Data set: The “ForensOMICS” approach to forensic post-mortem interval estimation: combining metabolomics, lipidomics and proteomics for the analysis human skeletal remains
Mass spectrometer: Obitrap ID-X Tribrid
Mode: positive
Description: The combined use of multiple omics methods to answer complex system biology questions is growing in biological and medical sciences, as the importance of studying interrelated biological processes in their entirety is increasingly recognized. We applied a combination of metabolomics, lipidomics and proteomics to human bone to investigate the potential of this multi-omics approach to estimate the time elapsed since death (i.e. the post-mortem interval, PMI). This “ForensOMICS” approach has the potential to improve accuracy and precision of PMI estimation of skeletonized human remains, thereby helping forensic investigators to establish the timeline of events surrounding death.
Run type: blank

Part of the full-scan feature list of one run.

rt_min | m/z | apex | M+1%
5.44 | 683.500 | 1.8e5 | -
5.44 | 608.098 | 1.8e5 | -
5.44 | 621.394 | 1.7e5 | -
5.44 | 806.076 | 1.7e5 | -
5.44 | 578.413 | 5.5e5 | -
5.44 | 716.552 | 5.3e5 | -
5.44 | 866.097 | 5.1e5 | -
5.44 | 583.076 | 4.7e5 | -
5.44 | 673.494 | 4.7e5 | -
5.44 | 480.390 | 4.5e5 | 21
5.44 | 761.547 | 3.9e5 | 71
5.44 | 923.637 | 3.9e5 | -
5.44 | 629.503 | 3.8e5 | -
5.44 | 680.477 | 3.7e5 | -
5.44 | 524.452 | 3.6e5 | -
5.44 | 511.440 | 3.5e5 | -
5.44 | 467.414 | 3.4e5 | -
5.44 | 453.399 | 3.4e5 | -
5.44 | 642.515 | 3.3e5 | -
5.44 | 757.035 | 2.9e5 | -
5.44 | 568.478 | 2.7e5 | -
5.44 | 849.598 | 2.6e5 | -
5.44 | 572.463 | 2.6e5 | -
5.44 | 804.604 | 2.5e5 | -
5.44 | 492.866 | 2.5e5 | -
5.44 | 686.505 | 2.5e5 | -
5.44 | 651.484 | 2.4e5 | -
5.44 | 866.598 | 2.2e5 | -
5.44 | 525.043 | 1.9e5 | -
5.44 | 881.116 | 1.8e5 | -
5.44 | 888.612 | 1.8e5 | -
5.44 | 372.260 | 1.8e5 | -
5.44 | 511.404 | 1.8e5 | -
5.45 | 1096.791 | 5.2e5 | -
5.45 | 865.596 | 5.2e5 | -
5.45 | 1212.875 | 5.0e5 | -
5.45 | 791.593 | 4.9e5 | -
5.45 | 760.578 | 4.6e5 | 54
5.45 | 497.425 | 4.5e5 | -
5.45 | 739.536 | 4.4e5 | 82
5.45 | 922.667 | 4.3e5 | -
5.45 | 888.110 | 4.3e5 | -
5.45 | 864.624 | 4.0e5 | -
5.45 | 642.479 | 3.8e5 | -
5.45 | 524.416 | 3.6e5 | -
5.45 | 686.541 | 3.6e5 | -
5.45 | 666.131 | 3.5e5 | -
5.45 | 1009.743 | 3.4e5 | -
5.45 | 718.025 | 3.4e5 | -
5.45 | 673.998 | 3.1e5 | -
5.45 | 805.573 | 2.9e5 | 55
5.45 | 612.504 | 2.6e5 | -
5.45 | 705.513 | 2.4e5 | -
5.45 | 607.457 | 2.4e5 | -
5.45 | 783.562 | 2.4e5 | -
5.45 | 487.361 | 2.3e5 | -
5.45 | 827.588 | 2.3e5 | -
5.45 | 619.439 | 2.3e5 | -
5.45 | 575.413 | 2.2e5 | -
5.45 | 685.566 | 2.1e5 | -
5.45 | 848.591 | 2.1e5 | -
5.45 | 577.413 | 2.1e5 | -
5.45 | 903.130 | 2.0e5 | -
5.45 | 989.677 | 2.0e5 | -
5.45 | 931.634 | 1.9e5 | -
5.45 | 1229.873 | 1.9e5 | -
5.45 | 1082.802 | 1.8e5 | -
5.45 | 517.371 | 1.8e5 | -
5.45 | 520.333 | 1.8e5 | -
5.45 | 823.075 | 1.7e5 | -
5.46 | 695.510 | 3.0e5 | -
5.46 | 909.622 | 2.2e5 | -
5.46 | 1214.882 | 1.9e5 | -
5.46 | 707.491 | 1.9e5 | -
5.46 | 1228.871 | 4.1e5 | -
5.46 | 642.112 | 3.2e5 | -
5.46 | 599.492 | 2.1e5 | -
5.46 | 665.466 | 1.7e5 | -
5.47 | 1210.812 | 2.5e5 | -
5.48 | 1125.827 | 5.1e5 | 47
5.48 | 524.709 | 5.0e5 | -
5.48 | 651.121 | 4.8e5 | -
5.48 | 945.651 | 4.5e5 | -
5.48 | 470.351 | 4.3e5 | -
5.48 | 804.567 | 3.6e5 | -
5.48 | 783.562 | 3.3e5 | -
5.48 | 646.970 | 3.3e5 | -
5.48 | 859.104 | 3.1e5 | -
5.48 | 651.986 | 2.9e5 | -
5.48 | 717.555 | 2.7e5 | -
5.48 | 514.392 | 2.7e5 | -
5.48 | 848.631 | 2.5e5 | -
5.48 | 646.500 | 2.5e5 | -
5.48 | 629.973 | 2.1e5 | -
5.48 | 931.636 | 2.1e5 | 122
5.48 | 966.694 | 2.0e5 | -
5.48 | 990.179 | 2.0e5 | -
5.48 | 1012.192 | 1.9e5 | -
5.48 | 748.569 | 1.8e5 | -
5.48 | 561.397 | 1.8e5 | -
5.48 | 925.142 | 1.7e5 | -
5.48 | 1211.815 | 2.3e5 | -
5.49 | 1238.843 | 3.7e5 | 90
5.49 | 908.651 | 1.8e5 | -
5.50 | 613.095 | 1.8e5 | -
5.51 | 946.153 | 4.1e5 | -
5.51 | 661.488 | 1.8e5 | -
5.51 | 550.920 | 1.7e5 | -
5.52 | 695.147 | 2.1e5 | -
5.55 | 534.721 | 1.8e5 | -
5.55 | 504.367 | 1.8e5 | -
5.55 | 671.128 | 1.7e5 | -
5.56 | 514.393 | 1.8e5 | -
5.59 | 628.214 | 2.7e5 | 50
5.60 | 654.247 | 4.4e5 | 57
5.60 | 730.568 | 2.1e5 | -
5.60 | 484.412 | 1.9e5 | -
5.60 | 683.501 | 1.8e5 | -
5.61 | 627.216 | 5.3e5 | -
5.61 | 695.510 | 3.9e5 | -
5.61 | 666.131 | 3.7e5 | -
5.61 | 740.038 | 2.8e5 | -
5.61 | 783.562 | 2.8e5 | -
5.61 | 651.986 | 2.7e5 | -
5.61 | 629.973 | 2.4e5 | -
5.61 | 762.051 | 2.2e5 | -
5.61 | 994.750 | 2.1e5 | -
5.61 | 656.495 | 2.0e5 | -
5.61 | 621.440 | 1.9e5 | -
5.61 | 848.630 | 1.9e5 | -
5.61 | 531.387 | 1.7e5 | -
5.64 | 784.064 | 2.5e5 | -
5.64 | 612.468 | 1.7e5 | -
5.65 | 866.098 | 4.7e5 | -
5.66 | 878.641 | 4.3e5 | 38
5.66 | 880.615 | 3.9e5 | -
5.66 | 744.583 | 3.0e5 | -
5.66 | 642.515 | 2.7e5 | -
5.66 | 877.665 | 2.4e5 | -
5.66 | 696.012 | 2.2e5 | -
5.66 | 718.025 | 1.9e5 | -
5.66 | 586.450 | 1.8e5 | -
5.66 | 619.439 | 1.7e5 | -
5.66 | 1212.875 | 5.1e5 | 59
5.66 | 1168.849 | 4.9e5 | -
5.66 | 923.637 | 4.6e5 | -
5.66 | 949.723 | 4.3e5 | 34
5.66 | 638.973 | 3.8e5 | -
5.66 | 888.111 | 3.5e5 | -
5.66 | 945.651 | 3.2e5 | 84
5.66 | 1140.818 | 3.0e5 | -
5.66 | 1097.796 | 2.9e5 | -
5.66 | 585.477 | 2.9e5 | -
5.66 | 921.691 | 2.6e5 | -
5.66 | 859.103 | 2.6e5 | -
5.66 | 624.957 | 2.4e5 | -
5.66 | 704.543 | 2.2e5 | -
5.66 | 827.589 | 2.0e5 | 94
5.66 | 910.124 | 2.0e5 | 79
5.66 | 806.077 | 1.9e5 | -
5.66 | 1185.848 | 1.9e5 | -
5.66 | 578.747 | 1.9e5 | -
5.66 | 673.999 | 1.8e5 | -
5.66 | 849.598 | 1.8e5 | -
5.66 | 587.423 | 1.7e5 | -
5.66 | 642.112 | 2.4e5 | -
5.66 | 514.878 | 1.9e5 | -
5.66 | 967.665 | 1.8e5 | 59
5.66 | 542.425 | 1.8e5 | -
5.71 | 569.069 | 2.6e5 | -
5.71 | 771.553 | 1.8e5 | -
5.73 | 583.410 | 4.6e5 | -
5.73 | 637.115 | 3.4e5 | -
5.73 | 612.761 | 3.4e5 | -
5.73 | 627.437 | 2.6e5 | 75
5.73 | 881.116 | 2.4e5 | -
5.73 | 823.075 | 2.3e5 | -
5.73 | 485.356 | 1.9e5 | -
5.73 | 450.380 | 1.7e5 | -
5.75 | 598.489 | 5.3e5 | -
5.75 | 1096.792 | 4.7e5 | -
5.75 | 1184.845 | 4.2e5 | -
5.75 | 642.515 | 3.5e5 | -
5.75 | 1228.870 | 3.3e5 | -
5.75 | 739.537 | 3.2e5 | -
5.75 | 575.413 | 2.6e5 | -
5.75 | 1141.822 | 2.6e5 | -
5.75 | 965.717 | 2.6e5 | -
5.75 | 789.613 | 2.5e5 | -
5.75 | 729.592 | 2.3e5 | -
5.75 | 686.541 | 2.2e5 | -
5.75 | 1082.804 | 2.2e5 | -
5.75 | 910.626 | 2.1e5 | -
5.75 | 710.493 | 2.0e5 | -
5.75 | 718.527 | 1.8e5 | -
5.75 | 619.439 | 1.8e5 | -
5.75 | 492.866 | 1.8e5 | -
5.75 | 531.388 | 1.8e5 | -
5.75 | 463.344 | 2.2e5 | -
5.75 | 484.382 | 1.9e5 | -
5.75 | 525.043 | 1.9e5 | -
5.75 | 656.454 | 1.8e5 | -
5.76 | 673.999 | 1.9e5 | -
5.77 | 607.959 | 2.1e5 | -
5.78 | 504.368 | 1.7e5 | -
5.80 | 783.562 | 1.7e5 | -
5.84 | 548.524 | 2.5e5 | -
5.84 | 683.500 | 1.9e5 | -
5.85 | 647.460 | 2.3e5 | -
5.85 | 580.931 | 1.9e5 | -
5.85 | 793.566 | 1.9e5 | -
5.85 | 931.635 | 1.9e5 | 80
5.85 | 487.362 | 1.8e5 | -
5.85 | 1008.740 | 4.5e5 | -
5.85 | 547.520 | 4.4e5 | -
5.85 | 1169.853 | 3.9e5 | -
5.85 | 598.489 | 3.6e5 | -
5.85 | 946.153 | 3.4e5 | -
5.85 | 757.036 | 2.5e5 | -
5.85 | 651.484 | 2.4e5 | -
5.85 | 642.516 | 2.4e5 | -
5.85 | 1053.770 | 2.3e5 | -
5.85 | 575.414 | 2.2e5 | -
5.85 | 696.012 | 2.0e5 | -
5.85 | 762.051 | 1.9e5 | -
5.85 | 806.078 | 1.8e5 | -
5.85 | 448.840 | 1.8e5 | -
5.85 | 593.088 | 4.3e5 | -
5.85 | 651.121 | 4.1e5 | -
5.85 | 880.615 | 3.8e5 | -
5.85 | 837.090 | 3.6e5 | -
5.85 | 602.944 | 2.2e5 | -
5.85 | 504.702 | 2.0e5 | -
5.85 | 771.553 | 1.8e5 | -
5.85 | 652.635 | 1.7e5 | -
5.87 | 629.973 | 2.1e5 | -
5.88 | 525.044 | 2.6e5 | -
5.88 | 835.619 | 2.5e5 | -
5.88 | 823.075 | 2.1e5 | -
5.88 | 665.421 | 2.0e5 | -
5.90 | 866.599 | 2.4e5 | -
5.90 | 710.157 | 1.7e5 | -
5.92 | 575.413 | 1.9e5 | -
5.94 | 492.364 | 4.0e5 | -
5.94 | 815.077 | 3.4e5 | -
5.94 | 646.970 | 2.9e5 | -
5.94 | 946.654 | 2.5e5 | -
5.94 | 909.621 | 2.2e5 | -
5.94 | 990.178 | 1.7e5 | -
5.95 | 483.879 | 4.7e5 | -
5.95 | 613.095 | 2.7e5 | -
5.96 | 513.843 | 3.0e5 | -
6.00 | 815.578 | 1.7e5 | -
6.01 | 695.147 | 2.8e5 | -
6.01 | 666.800 | 1.7e5 | -
6.02 | 849.598 | 1.8e5 | -
6.03 | 598.419 | 2.3e5 | -
6.03 | 690.528 | 1.9e5 | -
6.03 | 1053.768 | 3.0e5 | -
6.05 | 563.431 | 1.8e5 | -
6.05 | 990.179 | 2.2e5 | -
6.07 | 598.086 | 4.5e5 | -
6.07 | 815.078 | 4.4e5 | -
6.07 | 598.489 | 4.3e5 | -
6.07 | 837.090 | 3.4e5 | -
6.07 | 922.667 | 3.2e5 | -
6.07 | 921.691 | 3.1e5 | -
6.07 | 575.413 | 2.7e5 | -
6.07 | 686.541 | 2.5e5 | -
6.07 | 967.665 | 2.4e5 | -
6.07 | 1097.796 | 2.4e5 | -
6.07 | 746.526 | 2.3e5 | -
6.07 | 651.986 | 2.2e5 | -
6.07 | 1185.848 | 2.1e5 | -
6.07 | 577.414 | 2.0e5 | -
6.07 | 629.973 | 1.8e5 | -
6.08 | 656.788 | 2.3e5 | -
6.08 | 617.462 | 1.9e5 | -
6.08 | 880.615 | 4.8e5 | -
6.08 | 1184.844 | 3.0e5 | -
6.08 | 859.103 | 2.9e5 | -
6.08 | 695.511 | 2.7e5 | -
6.08 | 910.124 | 2.6e5 | -
6.08 | 789.613 | 2.4e5 | -
6.08 | 717.556 | 2.4e5 | -
6.08 | 709.823 | 2.0e5 | -
6.08 | 1229.874 | 1.7e5 | -
6.10 | 932.137 | 1.8e5 | -
6.10 | 563.431 | 1.7e5 | -
6.11 | 793.566 | 1.7e5 | -
6.13 | 695.481 | 2.5e5 | -
6.13 | 835.618 | 1.9e5 | -
6.15 | 470.351 | 5.3e5 | 51
6.15 | 805.573 | 3.4e5 | -
6.15 | 480.426 | 3.2e5 | -
6.15 | 612.761 | 3.2e5 | -
6.15 | 510.367 | 2.9e5 | -
6.15 | 504.368 | 2.6e5 | -
6.15 | 448.840 | 2.6e5 | -
6.15 | 572.934 | 2.6e5 | -
6.15 | 951.281 | 2.5e5 | -
6.15 | 696.012 | 2.4e5 | -
6.15 | 866.599 | 2.2e5 | -
6.15 | 528.908 | 1.9e5 | -
6.15 | 1082.803 | 1.9e5 | -
6.15 | 441.298 | 1.7e5 | -
6.16 | 651.121 | 4.6e5 | -
6.16 | 509.699 | 4.2e5 | -
6.16 | 637.115 | 4.2e5 | -
6.16 | 598.453 | 4.1e5 | -
6.16 | 423.388 | 4.0e5 | -
6.16 | 421.353 | 3.9e5 | -
6.16 | 476.307 | 3.8e5 | -
6.16 | 630.475 | 3.3e5 | -
6.16 | 514.376 | 3.3e5 | -
6.16 | 469.863 | 3.0e5 | -
6.16 | 520.333 | 2.8e5 | -
6.16 | 568.442 | 2.7e5 | -
6.16 | 642.444 | 2.7e5 | -
6.16 | 687.432 | 2.5e5 | -
6.16 | 639.474 | 2.5e5 | -
6.16 | 762.552 | 2.5e5 | -
6.16 | 378.321 | 2.4e5 | -
6.16 | 441.330 | 2.1e5 | -
6.16 | 612.467 | 2.1e5 | -
6.16 | 910.625 | 2.0e5 | -
6.16 | 514.421 | 1.9e5 | -
6.16 | 627.771 | 1.8e5 | -
6.16 | 903.129 | 1.8e5 | -
6.16 | 533.388 | 1.7e5 | -
6.16 | 1038.778 | 1.7e5 | -
6.18 | 487.361 | 1.7e5 | -
6.19 | 519.712 | 3.7e5 | -
6.19 | 696.012 | 3.3e5 | -
6.19 | 727.527 | 2.8e5 | -
6.19 | 931.636 | 2.2e5 | -
6.19 | 463.344 | 2.1e5 | -
6.19 | 806.077 | 2.0e5 | -
6.20 | 680.806 | 3.0e5 | -
6.23 | 578.747 | 2.9e5 | -
6.23 | 534.722 | 2.1e5 | -
6.23 | 665.798 | 2.9e5 | -
6.23 | 568.735 | 5.5e5 | -
6.23 | 616.960 | 5.1e5 | -
6.23 | 888.111 | 4.4e5 | -
6.23 | 576.411 | 4.4e5 | -
6.23 | 668.984 | 4.2e5 | -
6.23 | 673.999 | 3.9e5 | -
6.23 | 488.359 | 3.9e5 | -
6.23 | 651.986 | 3.4e5 | -
6.23 | 651.790 | 3.3e5 | -
6.23 | 783.562 | 3.2e5 | -
6.23 | 497.389 | 3.1e5 | -
6.23 | 539.719 | 2.9e5 | -
6.23 | 514.393 | 2.8e5 | -
6.23 | 932.137 | 2.5e5 | -
6.23 | 583.745 | 2.5e5 | -
6.23 | 730.532 | 2.4e5 | -
6.23 | 681.141 | 2.3e5 | -
6.23 | 710.157 | 2.2e5 | -
6.23 | 607.959 | 2.1e5 | -
6.23 | 641.540 | 2.0e5 | -
6.23 | 910.626 | 2.0e5 | -
6.23 | 507.369 | 1.9e5 | -
6.23 | 378.332 | 1.9e5 | -
6.23 | 542.425 | 1.9e5 | -
6.23 | 793.566 | 1.8e5 | -
6.23 | 609.438 | 1.8e5 | -
6.23 | 531.387 | 1.8e5 | -
6.24 | 671.463 | 1.9e5 | -
6.24 | 656.496 | 1.8e5 | -
6.25 | 436.364 | 5.5e5 | -
6.25 | 757.036 | 3.3e5 | -
6.25 | 718.025 | 3.0e5 | -
6.25 | 602.944 | 2.9e5 | -
6.25 | 525.044 | 2.6e5 | -
6.25 | 866.599 | 2.6e5 | -
6.25 | 641.778 | 2.2e5 | -
6.25 | 790.552 | 2.0e5 | -
6.26 | 558.417 | 5.3e5 | -
6.26 | 946.153 | 5.1e5 | -
6.26 | 620.438 | 4.7e5 | -
6.26 | 902.628 | 4.6e5 | -
6.26 | 480.390 | 4.2e5 | -
6.26 | 859.103 | 4.1e5 | -
6.26 | 775.291 | 3.2e5 | 43
6.26 | 968.166 | 3.1e5 | -
6.26 | 629.973 | 2.5e5 | -
6.26 | 381.341 | 2.0e5 | -
6.26 | 710.520 | 1.8e5 | -
6.27 | 660.516 | 3.2e5 | -
6.27 | 705.514 | 2.6e5 | -
6.27 | 583.410 | 4.9e5 | -
6.27 | 554.426 | 4.6e5 | -
6.27 | 713.010 | 3.9e5 | -
6.27 | 379.362 | 3.8e5 | -
6.27 | 804.567 | 2.9e5 | -
6.27 | 835.619 | 2.7e5 | -
6.27 | 823.075 | 2.2e5 | -
6.27 | 599.492 | 1.9e5 | -
